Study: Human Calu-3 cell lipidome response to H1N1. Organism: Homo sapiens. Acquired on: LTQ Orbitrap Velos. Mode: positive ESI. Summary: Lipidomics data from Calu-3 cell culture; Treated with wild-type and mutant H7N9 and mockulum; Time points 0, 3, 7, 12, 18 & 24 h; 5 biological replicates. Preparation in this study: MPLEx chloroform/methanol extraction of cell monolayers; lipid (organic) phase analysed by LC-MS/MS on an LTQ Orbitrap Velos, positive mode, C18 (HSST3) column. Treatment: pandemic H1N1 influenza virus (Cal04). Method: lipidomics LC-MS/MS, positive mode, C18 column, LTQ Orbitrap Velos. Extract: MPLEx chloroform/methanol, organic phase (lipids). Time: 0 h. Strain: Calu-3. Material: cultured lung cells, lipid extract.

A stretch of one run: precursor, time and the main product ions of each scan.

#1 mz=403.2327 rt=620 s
100.1233|3
101.8684|4
119.0852|6
129.0180|53
139.0023|11
147.0797|14
154.9418|4
157.0130|11
180.0762|5
185.0802|31
278.1653|4
283.2627|100
284.2660|88
319.9816|4
363.2976|4
382.2956|4

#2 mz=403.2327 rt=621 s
147.1064|14
193.0913|4
254.2042|4
269.1308|5
283.2246|100
284.1698|48
291.2170|6
317.8241|4
329.2580|32
330.9264|7
341.1608|4
343.1962|15
347.2753|6
358.8690|20
374.1484|4
385.1676|43
386.0843|13
393.8625|4

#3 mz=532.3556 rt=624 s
319.1093|4
375.1719|100
431.2342|84
487.2968|31
532.3522|5

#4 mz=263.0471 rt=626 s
105.0425|10
113.0838|5
134.9630|5
137.0806|5
149.1655|10
151.0762|12
153.1445|6
187.2412|4
189.1106|5
193.0568|6
203.1431|10
205.0767|5
217.0617|16
219.0194|7
227.0508|6
235.0415|10
243.9569|7
245.1509|100

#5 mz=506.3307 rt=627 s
100.8844|5
117.8550|6
120.0303|5
134.1000|5
150.1426|6
183.9941|5
184.9513|5
204.1245|6
205.0159|5
232.0544|5
272.2515|6
376.1759|35
377.1771|65
432.2375|39
433.2408|100
461.2223|10
489.3029|52

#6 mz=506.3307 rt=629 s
205.1951|3
257.1463|3
317.2445|3
318.0743|3
379.2382|5
388.3653|4
403.7099|6
416.0650|5
426.2031|3
446.0313|11
461.2890|3
461.9257|4
470.4609|5
483.0287|4
486.1139|5
488.4467|36
489.3666|100
497.3979|6

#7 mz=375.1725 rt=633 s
256.2784|2
263.1281|2
264.0706|2
319.0980|24
320.0906|100

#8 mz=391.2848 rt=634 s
197.1386|37
219.0286|26
291.2474|38
292.9161|57
303.2017|58
305.2613|39
321.2964|33
331.1993|74
333.2544|33
335.2318|35
338.8773|80
347.8919|26
350.1561|44
350.7687|60
373.4578|100

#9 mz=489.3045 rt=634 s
319.1083|4
320.1127|15
321.1153|14
375.1712|11
376.1753|64
377.1779|100
432.2378|5
433.2411|18

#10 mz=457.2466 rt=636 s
229.2127|16
289.1241|20
339.3418|17
340.2756|10
352.3315|17
359.3803|18
369.1006|11
371.2345|11
385.2966|15
386.7135|12
397.2521|17
399.2587|24
408.3421|13
410.2690|11
416.0703|15
422.4270|10
439.3861|100
440.2129|22

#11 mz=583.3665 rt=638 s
328.2782|7
395.2854|7
481.0904|6
487.4536|7
511.1559|6
519.0067|8
522.8653|16
523.5419|7
525.2499|99
527.2365|16
532.1088|6
538.9362|9
547.3088|9
549.2737|8
565.2815|53
566.2793|22
575.1431|12
583.3650|100

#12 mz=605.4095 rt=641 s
265.2710|10
267.2816|5
321.1181|3
423.9892|2
509.4105|5
529.1237|3
545.2535|7
546.4987|24
547.3409|100
549.1771|9
550.4031|2
562.2950|10
563.6013|3
570.2526|3
587.2711|11
588.4470|14
596.7440|2

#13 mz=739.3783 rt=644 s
527.7648|6
531.3033|13
545.3815|7
606.2375|7
615.2675|5
634.6938|6
639.4915|5
641.6154|8
662.6088|6
667.4011|5
677.5756|6
679.2554|24
683.4709|5
695.3654|7
703.3965|8
709.3372|12
721.4653|100
722.4668|87

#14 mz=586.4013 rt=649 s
398.8983|4
440.3843|7
455.2677|4
487.2231|43
525.2433|40
526.3289|100
527.2513|18
528.1869|4
530.2880|5
531.1118|7
544.3547|4
545.2214|40
547.0507|5
550.2963|4
551.3691|4
567.5456|10
568.6458|38
569.4308|74

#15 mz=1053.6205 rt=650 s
547.4576|10
584.4352|12
585.3536|19
913.5490|14
993.3102|14
997.4458|100
1000.2942|12
1008.9684|21
1010.5985|23
1011.5868|23
1019.0474|22
1019.8534|11
1023.2694|16
1026.0548|12
1030.1611|10
1033.0006|11
1034.8223|14
1035.9067|16

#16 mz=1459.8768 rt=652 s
531.3677|31
887.4775|32
902.6813|30
997.5673|48
1089.5846|49
1215.3231|38
1243.3599|48
1335.5389|29
1376.0831|40
1396.3314|55
1403.4298|100
1405.9637|63
1410.7222|77
1420.5497|30
1422.0859|41
1425.4502|40
1427.1846|52
1444.0262|50

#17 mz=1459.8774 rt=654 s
443.2995|100
531.3400|44
671.0952|25
949.6825|34
951.2775|31
1039.6135|28
1112.6251|28
1139.3605|39
1356.6742|61
1373.9043|35
1374.7715|64
1391.7017|32
1419.4221|27
1426.4921|39
1437.2649|32
1439.4100|63
1456.2123|26
1457.8092|33

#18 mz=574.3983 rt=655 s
349.2849|4
382.3132|4
417.1809|32
425.3853|4
431.2183|7
487.3773|100
488.5017|13
509.4847|4
513.0375|10
515.2989|5
516.4894|6
529.4612|14
538.3724|5
539.4801|43
556.5214|36
557.4136|97
565.3409|11
566.0403|6

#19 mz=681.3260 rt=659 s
194.9112|53
392.3012|13
532.4750|18
583.5981|11
606.9160|19
621.0923|12
622.7280|24
623.4512|17
635.5490|21
637.0256|29
639.3226|23
640.1110|26
646.2504|30
658.9194|18
662.3889|45
663.4520|100
664.2778|22
666.0565|14

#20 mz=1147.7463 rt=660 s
548.9305|32
661.4116|59
715.6848|34
738.7689|32
853.7019|32
1042.8046|46
1060.8307|50
1063.6570|41
1087.5289|34
1092.4653|63
1108.8468|79
1110.1119|35
1111.6389|40
1120.9178|47
1125.8503|40
1129.3989|90
1130.3595|100
1134.7938|56

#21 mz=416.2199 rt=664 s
272.8802|4
283.2303|7
297.2404|6
299.1203|4
334.3948|5
339.3761|10
340.7340|6
342.3127|5
360.4101|4
370.2037|5
371.2161|13
372.2623|5
375.7069|5
380.3042|4
388.8459|6
397.7554|15
399.1489|100
400.9421|7

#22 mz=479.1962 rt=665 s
189.0037|11
271.9713|11
311.1831|12
321.1121|17
335.1311|15
354.8891|12
367.1639|26
369.2734|96
387.3016|19
391.0745|19
393.2693|9
401.4422|7
417.2304|15
423.1148|49
447.2470|100
451.4141|28
461.2539|30
462.1778|22

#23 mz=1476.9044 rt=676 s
869.4856|36
1118.4150|42
1189.7379|47
1218.5936|38
1353.8103|66
1367.4991|45
1414.9182|39
1422.2465|57
1423.9215|100
1438.7588|38
1441.4912|29
1449.2186|50
1452.0842|36
1453.6442|29
1460.4307|84
1461.1759|52
1464.8304|34
1469.9849|39

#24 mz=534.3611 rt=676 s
195.0020|3
375.1717|7
376.1750|35
377.1778|43
431.2321|5
432.2371|44
433.2404|100
488.3011|13
489.3026|90
534.3600|38

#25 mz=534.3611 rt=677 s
432.3300|6
433.2764|15
488.3580|14
489.3131|100
490.3756|3
516.3328|2
534.3688|14

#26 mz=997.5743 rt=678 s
167.0005|3
234.1405|4
330.0392|4
339.6851|4
371.0109|4
375.1583|7
402.3829|4
463.0391|4
509.2784|49
510.2823|100
511.2845|49
528.9208|4
531.2600|12
566.5814|4
615.6195|4
966.6987|5
980.8015|4

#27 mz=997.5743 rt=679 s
509.2666|53
510.2572|100
511.2430|59
940.6550|3
979.2368|7
980.3425|7

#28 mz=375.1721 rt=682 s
263.0465|46
319.1091|100
375.1716|56

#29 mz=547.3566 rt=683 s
165.0759|3
314.9536|4
396.8394|6
403.2072|4
450.7674|4
458.2826|4
459.5505|6
473.4589|4
475.3629|8
487.3432|100
488.3545|12
491.2047|14
506.3258|5
515.3658|23
529.3615|24
530.3450|39
532.3058|4
538.5247|13

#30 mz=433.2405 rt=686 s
98.9842|100
208.9529|24
210.9498|34
212.9465|4
320.1125|3
320.9187|7
321.1146|5
322.9154|5
376.1750|7
377.0894|2
377.1779|24

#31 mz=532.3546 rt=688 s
195.0042|2
319.1088|3
320.1129|3
375.1716|52
376.1753|100
431.2341|22
432.2374|84
487.2967|2
488.3002|27

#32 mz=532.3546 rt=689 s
431.2912|6
432.2636|19
487.3242|13
488.3103|100

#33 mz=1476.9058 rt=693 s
868.6146|30
872.2961|27
899.7976|23
932.4668|23
1205.7903|19
1383.7563|22
1409.9437|23
1415.8572|39
1416.8228|20
1418.8936|100
1424.1998|29
1426.1708|20
1440.8491|73
1445.3328|23
1454.1836|32
1456.9491|20
1459.1061|21
1460.4039|59

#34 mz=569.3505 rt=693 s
125.0848|3
151.9224|2
199.1344|3
375.1545|5
393.0878|5
405.3149|11
431.2183|7
475.1690|3
510.2812|21
511.2848|100
513.2292|8
531.2371|8
549.1779|3

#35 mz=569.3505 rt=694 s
376.1603|9
393.0526|21
449.2185|12
483.2326|11
507.3785|9
509.2164|23
510.2945|8
511.3929|91
513.2323|100
514.2099|19
523.1983|9
524.4534|8
525.8989|11
533.2434|19
551.2512|60
552.2197|32
554.2289|14
560.3787|30

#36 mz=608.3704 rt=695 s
449.2923|7
463.3654|10
477.4661|7
491.3723|10
528.3242|8
535.2100|7
548.2086|74
549.2764|38
550.4874|27
551.3950|15
552.3447|23
553.1786|34
564.4115|10
572.1909|12
590.7247|75
591.4214|100
593.2998|9
599.9308|12

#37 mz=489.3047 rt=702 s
376.1986|5
377.1623|10
431.2856|4
432.2773|31
433.2542|100

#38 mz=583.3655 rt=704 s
97.0760|86
113.0865|6
115.0517|5
183.2296|5
186.0479|5
196.9280|6
283.0331|6
303.8256|6
316.1366|5
319.0247|5
319.0920|9
355.0314|5
375.1595|14
431.2252|13
457.8599|7
525.2510|100
543.2552|78
552.8148|5

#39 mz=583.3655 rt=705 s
355.1980|6
386.7206|7
425.3276|7
451.3148|6
453.2672|6
455.3133|7
521.3931|6
522.7064|7
523.3453|26
525.1902|100
527.2719|15
528.1722|9
541.5064|6
543.2427|16
549.3466|10
556.1948|6
565.1868|68
566.2874|20

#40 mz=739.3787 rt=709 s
497.3790|6
531.4069|9
589.4861|5
596.4092|6
620.5684|7
636.1138|6
640.4542|5
641.5805|7
657.1259|9
664.8777|5
666.8982|6
679.3047|21
683.5869|5
697.2910|7
703.3658|15
721.3544|100
722.5010|15
730.3645|13

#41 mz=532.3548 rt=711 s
319.1091|3
375.1716|100
431.2341|87
487.2963|31
532.3540|6

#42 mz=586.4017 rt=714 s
431.2421|6
440.4816|4
441.3857|7
455.3787|4
487.2484|34
522.9842|4
525.3963|29
526.2469|100
527.2849|15
528.2260|3
530.3077|9
531.2429|3
545.3503|42
550.3714|5
553.2722|3
567.6735|5
568.6483|33
569.5236|43

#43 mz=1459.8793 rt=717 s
790.8914|70
841.3639|44
1083.5946|52
1137.6188|38
1150.0349|41
1167.0078|33
1263.3220|38
1272.6436|38
1285.3192|37
1375.4860|44
1400.0024|67
1401.5968|70
1419.9014|82
1423.9792|100
1432.3920|82
1440.0968|38
1441.1372|71
1442.5074|95

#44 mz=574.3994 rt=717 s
133.0862|25
174.0092|7
198.1748|5
204.8131|6
275.1999|17
319.0997|6
320.8641|6
375.1705|100
389.2202|6
431.2344|42
487.2934|16
558.1638|12

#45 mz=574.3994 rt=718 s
350.7604|7
399.3537|4
406.0657|4
411.3707|6
427.4924|4
431.2910|18
487.3215|71
488.2790|9
489.2924|4
513.3643|3
515.2551|5
529.4462|6
539.4864|38
552.3494|6
556.4169|54
557.3927|100
565.7002|16
574.3928|36

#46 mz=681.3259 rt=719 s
195.0544|88
451.3100|27
481.0866|21
549.3130|47
620.5358|28
623.5228|22
624.3525|35
625.1746|39
631.2369|24
635.1744|23
638.4420|23
640.1570|100
645.1857|34
658.2367|21
662.6821|42
663.4764|89
664.6551|57
672.4261|75

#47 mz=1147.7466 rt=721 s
532.3713|43
806.3627|36
812.2927|22
877.4025|31
1040.7806|28
1074.1642|23
1091.8297|34
1095.0758|30
1097.1456|52
1104.7926|77
1108.5713|29
1111.3219|80
1112.2415|26
1122.7440|28
1124.9222|32
1127.8490|53
1129.2107|41
1130.4642|100

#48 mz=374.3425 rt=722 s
119.0855|7
263.0462|64
319.1088|100
374.3406|6

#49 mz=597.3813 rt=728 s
132.9941|8
177.1332|43
217.1407|35
312.0462|28
313.1886|59
325.2619|23
353.9001|25
369.2963|5
397.2284|17
415.0829|42
451.2814|16
455.1126|26
469.4277|57
541.2906|100
542.5852|19
554.5098|27
570.5753|13
583.2292|7

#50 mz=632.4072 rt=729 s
306.1168|5
325.2021|6
427.2348|9
460.3242|6
467.3680|6
486.8086|5
507.1686|6
530.2965|6
535.2370|5
570.6223|11
572.3895|87
576.4238|5
599.0026|9
614.3583|100
615.4539|47
617.1576|8
620.2703|6
629.5507|5

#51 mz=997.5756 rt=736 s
109.9279|3
157.9568|3
169.0599|3
270.0404|4
332.2139|4
504.3173|5
509.2781|58
510.2815|100
511.2837|49
531.2581|10
543.6786|4
586.6738|3
646.0077|3
678.3284|4
869.3302|4
977.1338|4

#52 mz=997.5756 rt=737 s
509.2783|50
510.2870|100
511.2523|58
980.5828|4

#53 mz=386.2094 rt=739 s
149.1028|3
201.2280|3
247.2857|8
266.0250|7
276.2820|3
282.2115|8
300.8050|5
311.7213|4
313.1441|41
328.3603|7
330.3691|10
342.1133|13
368.2136|12
369.2381|100
377.8679|13

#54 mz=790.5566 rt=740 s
315.3570|3
508.3131|3
529.2812|2
531.3961|3
532.2336|3
591.3574|18
605.6377|79
617.6774|2
685.7047|3
689.8446|3
692.7271|4
714.5510|2
729.6536|7
730.5150|4
748.5944|4
755.3948|3
772.4349|10
773.5977|100

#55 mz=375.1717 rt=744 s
263.0464|22
264.0499|37
319.1089|25
320.1124|100

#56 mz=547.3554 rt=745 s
475.2618|11
487.2228|14
515.2285|3
529.3322|15
530.3954|33
538.3690|100
538.9767|14

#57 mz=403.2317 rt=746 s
91.0541|3
105.0338|4
119.0857|18
129.0180|34
139.0027|10
146.0088|2
157.0128|7
163.0677|2
185.0809|15
283.2628|100
284.2662|92
285.1293|2
298.7544|2
319.7892|2
345.4268|2
386.2725|2

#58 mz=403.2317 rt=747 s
121.1592|16
168.9937|8
178.0363|12
199.1111|8
209.1914|29
251.2297|14
269.0223|9
283.2856|17
284.3162|69
329.1067|100
344.0965|16
345.2838|14
359.6595|17
360.7913|34
367.9011|16
376.3987|27
385.4712|8
386.2522|35

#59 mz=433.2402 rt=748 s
98.9843|100
208.9530|22
210.9500|29
212.9466|3
320.9195|5
322.9160|4
377.1797|3

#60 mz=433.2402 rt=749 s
208.8885|9
210.8805|9
279.1342|2
318.8666|15
320.8683|100
321.9831|3
322.9002|76
323.8663|2
373.1750|3
376.1271|29
377.1242|71
415.3580|12
416.3079|4

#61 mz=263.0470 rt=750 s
135.1558|4
143.0785|3
163.1322|2
165.0722|2
168.9953|3
175.9177|2
177.2166|2
203.1398|9
207.1948|8
217.1685|14
219.0531|5
220.1403|3
221.0997|9
221.9841|6
227.1640|5
243.1620|2
245.2372|100
246.2419|4

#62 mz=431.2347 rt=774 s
98.9843|100
208.9530|44
210.9499|20
318.9218|4
319.1085|5
320.9192|7
375.1715|14
413.0763|2

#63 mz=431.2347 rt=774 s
208.9169|8
210.9389|4
311.1377|3
318.9299|42
320.9221|85
321.9625|3
343.0712|2
375.1895|100
413.2765|6

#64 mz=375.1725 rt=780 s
211.1682|8
212.1420|2
254.1962|5
263.0620|3
319.0591|100

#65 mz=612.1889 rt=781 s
355.1331|7
356.1241|10
357.0691|17
526.9297|3
556.0435|5
567.9291|2
576.0523|2
594.0399|6
595.1125|100

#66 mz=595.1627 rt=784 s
271.1548|11
279.0304|15
335.1060|49
388.9662|5
415.3380|16
449.3216|6
457.4066|10
483.0318|20
509.0840|6
537.2079|6
539.0911|100
540.1845|6
565.1533|44
566.1576|10
576.7487|9
577.4987|14
578.2621|5
586.1090|5

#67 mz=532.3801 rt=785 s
431.2385|11
487.2879|47
514.2599|2
515.3488|100
515.9572|3

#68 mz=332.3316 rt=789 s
86.0769|1
119.0657|24
136.0760|10
164.0909|22
212.1956|49
213.2374|1
214.2182|3
290.2936|4
314.2980|2
332.3278|100

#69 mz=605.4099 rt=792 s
265.1966|100
267.2106|25
321.2164|24
519.9813|13
531.4970|24
542.9749|11
545.3044|15
546.2675|28
547.3403|48
549.3094|15
560.9488|20
562.3170|35
563.2317|15
570.2922|11
582.9840|10
587.0712|54
588.5363|58
596.5010|18

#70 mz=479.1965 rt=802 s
133.0323|3
177.0860|4
193.0923|4
211.1519|6
269.2074|4
291.2039|3
314.0432|2
343.4195|4
367.0280|5
379.9990|5
391.1694|5
395.2846|7
423.1399|100
433.2661|2
447.3255|13
458.2411|3
461.2315|11
477.0345|7

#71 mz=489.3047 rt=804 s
278.2180|2
319.1092|5
320.1120|17
321.1145|18
375.1675|8
376.1750|56
377.1778|100
433.2397|11
487.1519|2

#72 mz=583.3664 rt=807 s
205.1188|4
413.4119|7
483.4069|3
497.5679|3
509.2832|4
523.1693|5
525.2409|100
527.1268|10
528.2317|4
538.9524|3
541.2969|4
543.2341|33
549.0770|4
550.8488|3
554.1506|3
560.3903|4
565.3639|6
566.4537|5

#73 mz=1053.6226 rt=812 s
835.6200|14
996.4967|20
997.7308|100
1010.4136|5

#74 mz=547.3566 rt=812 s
106.8603|20
117.1333|15
165.1706|17
207.2171|16
375.1692|100
408.8685|18
494.3748|18
529.1897|36
533.5303|16
